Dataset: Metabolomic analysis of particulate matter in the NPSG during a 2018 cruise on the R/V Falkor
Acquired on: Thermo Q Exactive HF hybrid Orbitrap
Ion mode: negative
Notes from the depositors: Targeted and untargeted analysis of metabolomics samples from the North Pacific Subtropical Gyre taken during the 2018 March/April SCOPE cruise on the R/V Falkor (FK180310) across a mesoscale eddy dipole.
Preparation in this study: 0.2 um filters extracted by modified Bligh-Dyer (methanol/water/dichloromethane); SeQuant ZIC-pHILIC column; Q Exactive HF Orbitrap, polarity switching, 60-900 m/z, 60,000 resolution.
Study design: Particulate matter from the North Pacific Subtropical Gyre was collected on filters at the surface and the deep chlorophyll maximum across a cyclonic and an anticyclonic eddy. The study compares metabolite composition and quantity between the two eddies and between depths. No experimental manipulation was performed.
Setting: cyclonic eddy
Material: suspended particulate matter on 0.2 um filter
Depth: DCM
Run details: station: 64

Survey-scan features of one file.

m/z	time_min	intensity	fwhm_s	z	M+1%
203.986	21.13	4.9e5	14	-	-
485.854	21.13	4.3e5	43	-	-
622.318	21.13	3.8e5	27	-	-
653.794	21.13	3.2e5	26	-	-
667.286	21.13	3.0e5	39	-	-
175.062	21.13	3.0e5	13	-	-
129.055	21.13	2.5e5	23	-	-
108.006	21.13	2.5e5	18	-	-
138.066	21.13	2.4e5	12	-	-
257.931	21.13	2.4e5	40	-	-
611.326	21.13	1.9e5	11	-	-
258.909	21.13	1.6e5	6	-	-
179.986	21.13	1.5e5	7	-	-
315.402	21.15	5.5e5	32	2	46
227.413	21.15	3.5e5	14	-	-
803.405	21.15	3.0e5	26	-	-
770.272	21.15	2.2e5	6	-	-
833.744	21.18	6.0e5	22	-	-
593.809	21.18	4.7e5	55	-	-
614.303	21.18	2.9e5	10	-	-
629.804	21.18	2.9e5	12	-	-
403.888	21.18	2.0e5	10	-	-
648.119	21.19	7.2e5	14	-	-
845.226	21.19	5.9e5	26	2	64
750.762	21.19	3.5e5	9	-	-
569.314	21.19	3.2e5	25	-	-
186.078	21.19	2.9e5	13	-	-
838.393	21.19	2.9e5	15	-	-
810.731	21.19	2.9e5	12	-	-
668.789	21.19	2.6e5	9	-	-
508.835	21.21	7.1e5	27	-	-
752.759	21.21	6.6e5	43	-	-
655.789	21.21	5.8e5	14	-	-
599.834	21.21	5.7e5	28	-	-
719.096	21.21	5.6e5	9	-	-
732.429	21.21	5.0e5	7	-	-
789.739	21.21	4.8e5	18	-	-
697.107	21.21	4.3e5	17	-	-
339.926	21.21	3.9e5	23	-	-
143.991	21.21	3.6e5	23	-	-
